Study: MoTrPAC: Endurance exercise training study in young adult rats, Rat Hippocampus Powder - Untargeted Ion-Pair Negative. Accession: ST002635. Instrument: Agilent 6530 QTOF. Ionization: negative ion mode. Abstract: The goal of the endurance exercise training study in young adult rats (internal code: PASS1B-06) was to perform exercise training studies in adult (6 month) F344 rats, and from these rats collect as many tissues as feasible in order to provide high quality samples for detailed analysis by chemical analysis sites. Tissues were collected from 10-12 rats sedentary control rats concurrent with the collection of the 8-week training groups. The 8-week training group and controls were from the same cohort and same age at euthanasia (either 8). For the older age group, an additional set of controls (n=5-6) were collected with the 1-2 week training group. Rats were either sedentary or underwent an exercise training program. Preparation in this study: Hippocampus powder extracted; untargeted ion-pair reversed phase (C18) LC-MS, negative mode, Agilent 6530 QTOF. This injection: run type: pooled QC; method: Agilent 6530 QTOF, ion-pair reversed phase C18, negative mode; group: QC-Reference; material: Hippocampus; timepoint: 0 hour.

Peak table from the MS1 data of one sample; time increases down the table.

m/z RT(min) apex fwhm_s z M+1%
474.969 7.10 7.6e2 19 - -
786.976 7.10 7.5e2 15 - -
670.976 7.10 7.0e2 12 - -
538.995 7.10 6.7e2 26 - -
664.961 7.12 1.3e3 11 - -
116.972 7.12 9.5e2 12 - -
1062.015 7.12 7.2e2 9 - -
540.970 7.13 1.4e3 21 - -
710.992 7.13 1.3e3 17 - -
572.986 7.13 9.5e2 6 - -
346.296 7.13 8.5e2 8 - -
518.955 7.13 8.0e2 20 - -
132.924 7.15 1.7e3 12 - -
381.010 7.15 9.5e2 20 - -
954.614 7.17 2.1e3 6 2 87
826.106 7.17 1.6e3 8 - -
490.110 7.17 1.5e3 9 - -
1131.235 7.17 1.3e3 6 - -
816.033 7.17 1.2e3 10 - -
882.022 7.17 1.2e3 6 - -
117.929 7.17 1.0e3 10 - -
121.945 7.17 9.8e2 11 - -
611.144 7.17 8.2e2 20 - -
880.034 7.17 6.9e2 7 - -
490.152 7.17 6.3e2 7 - -
726.097 7.18 2.2e3 11 - -
119.947 7.18 2.1e3 10 - -
766.085 7.18 1.9e3 8 - -
1012.629 7.18 1.4e3 4 - -
1026.626 7.18 1.4e3 6 2 68
700.077 7.18 1.3e3 10 - -
131.945 7.18 1.2e3 13 - -
834.115 7.18 1.2e3 6 - -
800.022 7.18 1.2e3 10 - -
965.606 7.18 1.2e3 4 - -
1028.242 7.18 1.1e3 7 - -
904.579 7.18 1.1e3 8 - -
884.046 7.18 1.0e3 10 - -
141.018 7.18 1.0e3 6 - -
778.036 7.18 9.5e2 9 - -
